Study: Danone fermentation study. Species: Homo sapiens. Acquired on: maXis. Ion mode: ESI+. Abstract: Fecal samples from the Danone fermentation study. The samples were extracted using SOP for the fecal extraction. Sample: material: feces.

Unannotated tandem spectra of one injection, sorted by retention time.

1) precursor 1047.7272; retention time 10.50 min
226.9508 | 8
228.9556 | 2
313.1963 | 3
362.9259 | 3
383.2777 | 2
430.9102 | 3
559.5046 | 2
1018.7058 | 3
1023.6756 | 2
1024.1945 | 4
1024.7096 | 2
1025.6687 | 3
1044.2250 | 3
1044.7549 | 5
1045.2343 | 4
1045.7316 | 3
1046.0695 | 2
1047.7231 | 100

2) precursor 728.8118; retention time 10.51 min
158.9635 | 6
226.9485 | 8
362.9305 | 6
685.4369 | 100
686.3381 | 5
686.4366 | 53
687.4504 | 5
705.4641 | 16
705.7997 | 18
706.1464 | 82
706.4769 | 50
706.8181 | 31
707.1555 | 31
707.4666 | 13
725.1613 | 10
725.4888 | 13
725.5907 | 6
725.8283 | 13

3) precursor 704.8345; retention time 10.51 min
158.9623 | 20
200.9552 | 8
215.1458 | 11
226.9501 | 100
227.9578 | 16
286.8622 | 10
362.9291 | 35
365.1280 | 17
430.9173 | 64
431.9160 | 9
496.3290 | 10
498.9074 | 14
566.8943 | 12
687.1542 | 9
690.4756 | 14
700.9863 | 9
701.5484 | 9
704.8415 | 11

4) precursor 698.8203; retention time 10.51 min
81.0318 | 10
158.9638 | 28
175.1359 | 14
215.1432 | 13
226.9506 | 100
362.9280 | 23
409.2622 | 17
430.9127 | 34
447.2949 | 12
467.3142 | 9
498.9128 | 13
559.5193 | 19
566.8826 | 12
680.7166 | 23
695.2277 | 12
696.1396 | 25
696.4787 | 20
696.8109 | 11

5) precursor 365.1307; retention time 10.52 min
90.9767 | 13
158.9624 | 14
159.9654 | 1
161.0229 | 1
162.9988 | 1
226.9033 | 1
226.9504 | 25
227.9538 | 1
243.0979 | 2
308.9533 | 1
362.2386 | 1
363.0052 | 1
363.1428 | 1
363.2491 | 2
365.1345 | 100

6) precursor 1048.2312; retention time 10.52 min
158.9637 | 6
226.9540 | 10
298.9759 | 3
338.1035 | 2
362.9262 | 5
573.3610 | 2
679.4319 | 2
772.8504 | 2
1018.6962 | 2
1023.7079 | 4
1024.1859 | 3
1024.7061 | 2
1044.2194 | 5
1045.2578 | 2
1045.7581 | 3
1046.5656 | 3
1046.7019 | 62
1048.2246 | 100

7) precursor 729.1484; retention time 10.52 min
226.9506 | 13
524.9539 | 6
685.4352 | 100
686.4464 | 50
687.4312 | 12
705.4673 | 23
705.7591 | 5
705.7949 | 13
706.1471 | 74
706.4257 | 11
706.4840 | 89
706.8223 | 43
707.1558 | 29
707.4944 | 13
725.4955 | 10
725.8271 | 6
726.5023 | 5
727.4720 | 46

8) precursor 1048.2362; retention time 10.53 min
87.0460 | 2
158.9628 | 4
226.9513 | 13
294.9312 | 2
337.1005 | 3
362.9333 | 4
1018.1746 | 2
1023.7107 | 3
1024.2229 | 2
1024.7184 | 3
1025.2104 | 3
1044.2355 | 3
1044.7339 | 2
1045.7144 | 2
1045.7632 | 3
1046.5388 | 2
1046.7069 | 49
1048.2314 | 100

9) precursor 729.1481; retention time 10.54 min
226.9457 | 16
685.4391 | 100
686.4377 | 63
687.4428 | 18
705.4650 | 23
705.8127 | 11
706.1528 | 88
706.4847 | 96
706.8229 | 55
707.1609 | 27
707.4945 | 14
725.4806 | 11
725.5861 | 7
725.8276 | 14
726.1580 | 6
726.4954 | 6
726.6038 | 6
727.4714 | 48

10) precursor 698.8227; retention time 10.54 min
87.0440 | 10
117.0919 | 11
158.9624 | 22
226.9521 | 100
362.9269 | 14
389.2464 | 11
409.2777 | 11
430.9140 | 23
438.2930 | 13
498.9093 | 20
681.2216 | 17
695.2183 | 13
695.4379 | 12
695.4703 | 18
696.1326 | 14
696.4722 | 24
696.7907 | 9
697.1447 | 11

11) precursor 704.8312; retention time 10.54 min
90.9787 | 8
117.0902 | 7
158.9642 | 24
226.9500 | 100
230.9893 | 6
294.9425 | 6
325.2211 | 7
362.9246 | 25
365.1343 | 16
430.9157 | 55
431.9139 | 8
438.7951 | 7
498.9006 | 27
566.8947 | 13
608.1759 | 6
677.4470 | 6
701.1531 | 7
704.8310 | 6

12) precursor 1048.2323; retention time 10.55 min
158.9722 | 1
226.9488 | 5
365.1482 | 1
371.8885 | 1
430.9136 | 2
679.4589 | 2
770.8474 | 2
771.8991 | 2
1018.1602 | 2
1024.1893 | 4
1044.2250 | 2
1044.7208 | 3
1045.2688 | 4
1045.6968 | 2
1045.7582 | 3
1046.2507 | 3
1046.7048 | 46
1048.2297 | 100

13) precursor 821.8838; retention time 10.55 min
158.9631 | 16
216.9249 | 10
226.9536 | 39
268.9627 | 7
345.0105 | 8
430.9193 | 9
671.4438 | 8
686.4337 | 8
706.1299 | 9
785.5089 | 9
802.5331 | 8
803.2309 | 11
806.5410 | 9
812.8858 | 8
819.6586 | 9
819.8865 | 10
820.2355 | 11
821.8892 | 100

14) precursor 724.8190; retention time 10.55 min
158.9611 | 7
226.9580 | 11
671.5069 | 6
685.3752 | 6
685.4373 | 100
686.4402 | 54
705.8045 | 15
706.1454 | 52
706.2910 | 7
706.4830 | 61
706.8208 | 37
707.1606 | 11
707.4846 | 12
721.4551 | 8
721.5029 | 11
722.4987 | 7
722.6340 | 7
724.8164 | 24

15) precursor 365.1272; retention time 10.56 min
85.9966 | 4
90.9764 | 94
108.9853 | 3
158.9635 | 99
195.0418 | 4
198.9967 | 3
226.9509 | 100
227.9563 | 3
229.0057 | 3
243.0995 | 6
265.1219 | 4
298.9738 | 6
315.1433 | 4
320.8666 | 5
361.8772 | 4
363.1598 | 6
363.2431 | 16

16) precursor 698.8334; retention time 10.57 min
81.0302 | 10
117.0926 | 17
226.9494 | 100
247.8282 | 10
311.2927 | 11
362.9279 | 23
409.7676 | 10
430.9126 | 47
438.7912 | 10
447.2936 | 15
467.3121 | 24
467.8027 | 10
505.3304 | 11
525.3486 | 10
566.8781 | 16
680.4679 | 12
695.4888 | 14
696.4830 | 13

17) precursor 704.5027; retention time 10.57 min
90.9763 | 17
158.9639 | 16
226.9518 | 100
233.1715 | 6
294.9370 | 7
362.9243 | 30
365.1353 | 17
430.9147 | 60
498.8934 | 20
566.8914 | 23
680.4577 | 6

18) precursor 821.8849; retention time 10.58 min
158.9668 | 27
226.9540 | 61
244.9579 | 10
343.2230 | 10
355.9952 | 11
362.9235 | 7
430.9159 | 7
447.8997 | 7
686.4375 | 10
748.7721 | 8
755.6620 | 7
771.5500 | 8
785.5186 | 10
797.9364 | 10
802.5535 | 8
803.2234 | 15
820.2735 | 9
821.8820 | 100

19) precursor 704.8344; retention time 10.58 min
87.0430 | 5
90.9763 | 8
117.0935 | 7
158.9653 | 16
175.1295 | 4
213.1061 | 6
226.9522 | 100
362.9242 | 7
365.1396 | 17
430.9149 | 40
467.3127 | 9
498.9073 | 6
566.9093 | 4
656.8504 | 4
669.4376 | 6
680.4583 | 6
701.1404 | 7

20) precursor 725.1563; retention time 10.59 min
157.1185 | 4
226.9508 | 16
352.8966 | 5
663.4626 | 5
685.4388 | 100
686.4444 | 38
687.4465 | 11
705.4757 | 4
706.0811 | 5
706.1495 | 73
706.4887 | 94
706.8220 | 50
707.1536 | 19
707.4912 | 6
721.4700 | 6
722.5151 | 12
723.4861 | 8
725.1578 | 63

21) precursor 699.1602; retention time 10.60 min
99.0814 | 9
158.9645 | 47
175.1313 | 9
226.9519 | 100
267.1801 | 8
311.2934 | 8
362.8946 | 7
362.9285 | 11
409.2657 | 7
430.9126 | 33
496.3273 | 7
525.8568 | 7
680.4515 | 7
680.7163 | 8
680.9469 | 7
680.9764 | 7
696.6545 | 7
697.6094 | 8

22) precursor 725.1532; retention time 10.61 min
158.9699 | 5
216.9242 | 6
226.9511 | 18
317.9253 | 5
685.4338 | 100
686.4399 | 44
687.4489 | 10
705.4655 | 7
706.1494 | 66
706.4825 | 59
706.8228 | 43
707.1620 | 15
721.4532 | 7
721.4927 | 8
721.6028 | 10
722.5273 | 5
723.5029 | 6
725.1525 | 66

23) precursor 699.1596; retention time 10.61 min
87.0426 | 12
117.0859 | 8
158.9608 | 26
215.1431 | 13
226.9503 | 100
267.1762 | 12
362.9230 | 26
409.2654 | 11
430.9164 | 43
438.2858 | 8
438.7883 | 15
447.2942 | 15
498.8971 | 18
560.5183 | 8
680.4623 | 10
680.9750 | 11
695.4880 | 13
696.1379 | 13

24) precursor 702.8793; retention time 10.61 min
90.9763 | 11
158.9605 | 33
226.9504 | 100
247.8260 | 8
294.9390 | 13
362.9254 | 12
365.1369 | 20
380.2432 | 9
409.2695 | 8
430.9125 | 34
467.3179 | 12
467.8049 | 8
498.9006 | 10
566.8864 | 13
621.4290 | 11
698.9575 | 12
699.4771 | 12
699.9674 | 13

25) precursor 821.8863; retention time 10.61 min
158.9616 | 12
226.9515 | 32
243.9405 | 10
306.6800 | 9
430.9198 | 11
559.5012 | 10
585.8863 | 8
706.1503 | 11
783.5204 | 10
786.5387 | 13
791.9237 | 10
797.5400 | 8
802.5292 | 8
802.8949 | 12
803.5614 | 9
819.9005 | 12
820.2415 | 15
821.8835 | 100

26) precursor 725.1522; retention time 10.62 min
158.9658 | 4
226.9522 | 7
420.8822 | 6
685.4373 | 61
686.4427 | 36
687.4451 | 6
705.4762 | 7
705.8041 | 6
706.1504 | 58
706.4887 | 62
706.8177 | 28
707.1547 | 14
707.5103 | 5
721.4786 | 5
721.5081 | 4
722.6373 | 4
723.5051 | 4
725.1501 | 100

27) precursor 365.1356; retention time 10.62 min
90.9767 | 14
108.9813 | 1
135.1021 | 1
144.9840 | 1
158.9633 | 16
160.9541 | 1
185.0997 | 1
189.8381 | 1
226.9521 | 17
228.9517 | 2
229.0076 | 1
243.1035 | 1
244.2775 | 1
348.2701 | 1
363.1742 | 1
363.2047 | 1
363.2407 | 3
365.1361 | 100

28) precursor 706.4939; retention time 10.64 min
87.0432 | 1
90.9779 | 1
158.9636 | 1
226.9535 | 8
362.9343 | 1
365.1373 | 3
380.2458 | 1
430.9123 | 3
498.9002 | 1
505.3334 | 1
554.3781 | 1
648.3353 | 1
669.4252 | 1
680.4516 | 1
699.4968 | 1
704.4801 | 1
704.8445 | 1
706.4866 | 100

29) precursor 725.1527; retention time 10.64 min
158.9641 | 5
226.9547 | 7
566.8403 | 4
685.3722 | 4
685.4371 | 53
686.4416 | 30
687.4420 | 5
705.4628 | 4
705.8012 | 6
706.1517 | 39
706.4351 | 8
706.4893 | 38
706.8245 | 35
707.1652 | 7
707.4905 | 4
722.4813 | 4
723.4958 | 6
725.1532 | 100

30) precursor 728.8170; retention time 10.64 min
226.9530 | 9
685.4405 | 79
686.4442 | 23
687.4491 | 14
705.4683 | 7
705.7964 | 6
706.1522 | 73
706.4861 | 70
706.8272 | 38
707.1564 | 19
707.4916 | 11
724.8202 | 27
725.1534 | 84
725.4897 | 100
725.8275 | 63
726.1657 | 43
726.5056 | 10
726.8370 | 9

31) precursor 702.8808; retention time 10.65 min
90.9770 | 10
158.9620 | 17
175.1314 | 15
226.9514 | 99
267.1800 | 12
362.9257 | 38
365.1350 | 12
430.9117 | 100
431.9209 | 10
447.2938 | 8
498.9034 | 29
505.3366 | 8
566.8879 | 26
679.4715 | 9
680.4642 | 8
698.9642 | 12
699.4573 | 24
699.9797 | 12

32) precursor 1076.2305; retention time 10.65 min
158.9649 | 6
200.9508 | 7
226.9525 | 74
337.1110 | 6
362.9284 | 28
383.0071 | 6
420.8873 | 6
430.9138 | 26
446.8795 | 7
498.9111 | 8
802.8794 | 7
906.8300 | 6
1047.7269 | 9
1048.2349 | 7
1048.7236 | 9
1052.7466 | 14
1053.2145 | 7
1076.2310 | 100

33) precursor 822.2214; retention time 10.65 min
158.9635 | 24
226.9527 | 31
241.0500 | 12
243.9382 | 11
362.9306 | 19
393.2484 | 12
585.5295 | 10
631.4324 | 13
762.5095 | 12
763.9686 | 11
785.5140 | 10
786.0169 | 11
802.1895 | 14
803.5690 | 11
819.9034 | 25
820.2415 | 19
820.5549 | 21
822.2199 | 100

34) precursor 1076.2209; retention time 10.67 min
158.9672 | 6
226.9500 | 55
327.0879 | 6
362.9308 | 11
430.9125 | 11
498.9018 | 15
566.8863 | 9
770.8528 | 6
870.7630 | 7
906.8215 | 7
1046.6997 | 6
1047.2291 | 6
1047.7408 | 7
1048.2197 | 11
1053.2211 | 10
1053.7258 | 11
1073.7272 | 6
1076.2343 | 100

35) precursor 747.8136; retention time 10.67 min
200.9535 | 15
226.9525 | 61
270.9802 | 18
362.9287 | 35
430.9197 | 20
706.4877 | 31
709.3754 | 15
724.8202 | 85
725.1607 | 100
725.2709 | 15
725.4863 | 69
725.8290 | 42
726.1573 | 28
726.4915 | 17
744.1613 | 20
744.4925 | 47
745.1717 | 41
745.5125 | 26

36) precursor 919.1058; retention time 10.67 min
90.9773 | 24
158.9652 | 32
226.9508 | 67
352.9013 | 13
362.9204 | 14
379.9091 | 12
545.9621 | 12
565.9565 | 21
583.8733 | 12
633.4756 | 15
789.9970 | 19
855.8324 | 12
899.6263 | 30
899.9487 | 23
902.9550 | 12
908.2214 | 12
916.6107 | 13
919.1149 | 100

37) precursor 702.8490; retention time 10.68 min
101.0995 | 5
158.9642 | 14
226.9509 | 100
247.8302 | 7
294.9403 | 12
325.2184 | 6
362.9297 | 27
365.1345 | 8
430.9142 | 83
431.9202 | 7
467.3037 | 6
498.8976 | 14
566.8802 | 9
698.9641 | 16
699.4578 | 18
699.5696 | 6
699.6255 | 6
699.9805 | 9

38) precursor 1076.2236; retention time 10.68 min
145.0866 | 3
226.9499 | 42
227.9562 | 7
294.9461 | 5
362.9240 | 8
430.9086 | 14
559.3813 | 3
702.8741 | 3
770.8594 | 3
941.6454 | 3
1047.7406 | 5
1048.2325 | 3
1052.7299 | 4
1053.2186 | 9
1053.7216 | 6
1067.9253 | 3
1074.2803 | 3
1076.2250 | 100

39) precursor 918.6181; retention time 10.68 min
158.9571 | 10
183.0619 | 10
226.9535 | 81
321.9331 | 12
379.9191 | 9
430.9134 | 8
442.9206 | 9
447.8970 | 8
565.9547 | 12
883.9465 | 10
899.6202 | 12
899.9650 | 17
900.2946 | 23
901.3079 | 9
915.5953 | 9
915.7258 | 14
916.7486 | 12
918.6132 | 100

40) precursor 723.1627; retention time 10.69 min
117.0921 | 9
158.9644 | 13
226.9515 | 83
430.9091 | 10
447.9071 | 12
488.3429 | 8
685.4332 | 100
686.4511 | 22
694.2319 | 8
706.1486 | 10
706.4691 | 9
709.8115 | 12
711.1459 | 8
720.4752 | 8
721.5175 | 13

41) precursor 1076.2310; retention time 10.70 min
158.9645 | 6
226.9518 | 31
296.9940 | 3
362.9286 | 6
430.9126 | 10
498.8985 | 4
566.8800 | 3
705.4514 | 4
770.8311 | 3
838.8498 | 5
906.8232 | 4
1042.7726 | 3
1048.2440 | 5
1049.2750 | 3
1054.2474 | 4
1073.7389 | 7
1074.7286 | 6
1076.2281 | 100

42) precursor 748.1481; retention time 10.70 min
226.9516 | 65
430.9146 | 33
447.8983 | 17
706.1376 | 16
709.3895 | 14
710.3801 | 16
724.8119 | 86
725.1459 | 100
725.4301 | 16
725.5016 | 71
725.8278 | 70
726.1694 | 33
726.4838 | 16
744.1682 | 24
744.8173 | 38
745.1738 | 37
745.4407 | 14
745.4976 | 19

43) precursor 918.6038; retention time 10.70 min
158.9647 | 17
226.9479 | 82
294.9427 | 11
362.9259 | 29
430.9117 | 16
565.9572 | 17
566.8907 | 12
642.4500 | 8
753.7610 | 8
779.1187 | 9
899.6274 | 26
899.9596 | 18
900.3024 | 12
915.6187 | 12
915.7448 | 22
916.1104 | 11
916.6325 | 25
918.6046 | 100

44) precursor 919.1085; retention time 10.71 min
200.9507 | 6
226.9519 | 41
247.9349 | 7
430.9121 | 21
565.9700 | 9
719.8889 | 8
890.7954 | 7
899.6385 | 6
899.9482 | 12
900.3076 | 11
900.6236 | 18
900.9841 | 7
915.7416 | 19
916.5952 | 9
916.6257 | 15
916.7349 | 10
917.1241 | 8
919.1072 | 100

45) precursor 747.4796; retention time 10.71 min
90.9766 | 12
132.9854 | 23
200.9518 | 12
226.9514 | 68
447.9022 | 12
709.3815 | 22
710.3751 | 13
710.7734 | 11
724.8156 | 65
725.1530 | 69
725.4946 | 100
725.8292 | 63
726.1797 | 23
726.8118 | 12
744.1143 | 15
744.1686 | 31
744.5065 | 36
744.8655 | 15

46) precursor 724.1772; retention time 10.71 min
117.0906 | 9
175.1322 | 6
226.9499 | 25
685.3693 | 14
685.4368 | 100
686.4403 | 34
687.4142 | 7
691.6903 | 6
706.1475 | 14
706.4900 | 24
709.4758 | 9
709.7983 | 9
710.6867 | 6
720.5052 | 6
721.4894 | 15
721.6320 | 6
722.4637 | 6
724.1669 | 6

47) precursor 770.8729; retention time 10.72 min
158.9632 | 32
226.9491 | 100
294.9476 | 6
362.9266 | 18
430.9090 | 31
431.9108 | 5
498.8998 | 21
499.9041 | 5
566.8852 | 18
634.8811 | 7
724.8317 | 11
725.1795 | 5
725.5142 | 6
752.5353 | 6
767.5205 | 5
768.0149 | 6
768.4920 | 6
769.2093 | 7

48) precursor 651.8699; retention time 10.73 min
90.9755 | 8
158.9583 | 9
226.9498 | 16
243.9426 | 13
311.2889 | 8
337.0512 | 6
337.1046 | 100
338.1175 | 20
362.9183 | 6
365.1309 | 5
447.9003 | 4
646.3123 | 4
648.3866 | 4
648.4408 | 8
648.7617 | 5
649.4212 | 8
649.4551 | 10
649.5488 | 4

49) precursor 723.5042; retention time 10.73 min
87.0420 | 13
158.9635 | 28
200.1224 | 17
226.9501 | 54
379.9145 | 10
447.9114 | 14
545.3782 | 10
685.3348 | 15
685.4345 | 100
686.4348 | 36
687.4421 | 10
705.8004 | 12
706.4887 | 11
709.4508 | 11
720.9400 | 11
721.4535 | 14
721.5123 | 17
721.5904 | 14

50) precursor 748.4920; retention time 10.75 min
90.9787 | 19
226.9518 | 43
430.9092 | 21
474.9527 | 11
544.9517 | 11
709.3704 | 19
709.4869 | 13
724.8081 | 43
725.1462 | 69
725.2999 | 11
725.5010 | 89
725.8326 | 100
726.1614 | 42
726.5186 | 14
744.8275 | 23
745.1683 | 16
745.8410 | 13
748.4893 | 18

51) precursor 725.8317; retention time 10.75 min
226.9529 | 5
496.8254 | 2
685.2955 | 2
685.4363 | 20
686.4388 | 11
687.4488 | 2
706.1494 | 5
706.4916 | 6
706.8215 | 4
710.5203 | 2
723.1346 | 2
723.5012 | 8
723.5862 | 2
723.9996 | 3
724.1362 | 2
724.1788 | 3
724.2467 | 4
725.8318 | 100

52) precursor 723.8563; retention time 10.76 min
158.9637 | 9
226.9489 | 24
310.3141 | 8
352.8914 | 9
452.2827 | 10
603.3959 | 10
675.8793 | 8
685.4368 | 100
686.3702 | 11
686.4363 | 31
706.4793 | 10
709.4893 | 11
709.8035 | 15
720.5012 | 9
720.9595 | 9
721.4694 | 18
721.5121 | 20
723.8483 | 9

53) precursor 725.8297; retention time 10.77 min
226.9521 | 2
337.0942 | 1
628.0881 | 1
685.4350 | 22
686.4403 | 10
687.4517 | 2
705.7899 | 2
706.1534 | 1
706.4793 | 4
706.8240 | 3
723.1545 | 3
723.4903 | 4
723.8379 | 2
724.0020 | 5
724.1141 | 2
724.1738 | 4
724.2462 | 4
725.8315 | 100

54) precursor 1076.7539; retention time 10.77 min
158.9636 | 4
226.9523 | 27
227.9565 | 6
294.9422 | 4
362.9235 | 8
430.9145 | 14
634.8798 | 6
770.7219 | 4
770.8629 | 5
1026.8984 | 4
1028.7872 | 4
1047.6548 | 4
1047.7012 | 5
1052.7156 | 7
1054.7561 | 4
1074.2546 | 9
1075.1361 | 5
1076.7393 | 100

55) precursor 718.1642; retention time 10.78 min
151.1357 | 12
158.9635 | 32
186.1268 | 13
200.1213 | 13
215.1506 | 13
226.9509 | 100
247.8250 | 26
268.1822 | 12
379.9141 | 16
447.2834 | 14
525.3454 | 16
606.5543 | 12
612.9078 | 13
714.4662 | 12
714.7946 | 14
715.4775 | 43
715.8134 | 41
716.4815 | 29

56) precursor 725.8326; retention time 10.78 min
81.0300 | 1
226.9490 | 2
675.9507 | 1
685.4364 | 13
686.4352 | 8
687.4337 | 1
705.4649 | 1
706.1534 | 3
706.4858 | 2
706.8232 | 1
722.5050 | 1
723.4205 | 1
723.4942 | 2
723.8445 | 1
723.9907 | 1
724.1835 | 2
724.2493 | 4
725.8333 | 100

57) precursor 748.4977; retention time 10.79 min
90.9757 | 9
135.0007 | 11
158.9635 | 19
200.9487 | 9
226.9465 | 30
615.5810 | 10
706.8196 | 12
724.8143 | 22
725.1484 | 47
725.4947 | 100
725.8313 | 86
726.1677 | 84
726.5020 | 30
726.8221 | 11
744.8389 | 9
745.1685 | 25
745.5127 | 10
748.4910 | 15

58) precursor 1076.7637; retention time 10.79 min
158.9581 | 8
226.9508 | 100
336.9218 | 7
337.1030 | 14
361.1472 | 7
362.9268 | 9
430.9144 | 23
770.8572 | 26
911.6202 | 7
940.8216 | 13
941.6130 | 7
992.5901 | 7
1023.6306 | 8
1046.7083 | 8
1052.6997 | 11
1052.7386 | 14
1053.2227 | 16
1073.7463 | 8

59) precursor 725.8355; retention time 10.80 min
87.0430 | 1
117.0894 | 1
226.9502 | 1
305.8751 | 1
420.8957 | 1
430.9100 | 1
679.4628 | 1
685.4392 | 9
686.4379 | 6
706.4797 | 1
706.8013 | 1
723.1660 | 1
723.8535 | 1
724.0268 | 2
724.1848 | 1
724.2422 | 3
724.3044 | 1
725.8333 | 100

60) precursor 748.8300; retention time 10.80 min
150.1302 | 7
158.9646 | 12
226.9480 | 13
664.5331 | 6
709.3769 | 6
710.3929 | 6
724.8148 | 33
725.1462 | 38
725.4982 | 100
725.8318 | 74
726.1686 | 50
726.2826 | 7
726.5093 | 23
726.8468 | 12
727.1846 | 8
738.8903 | 8
744.8386 | 14
745.1671 | 7
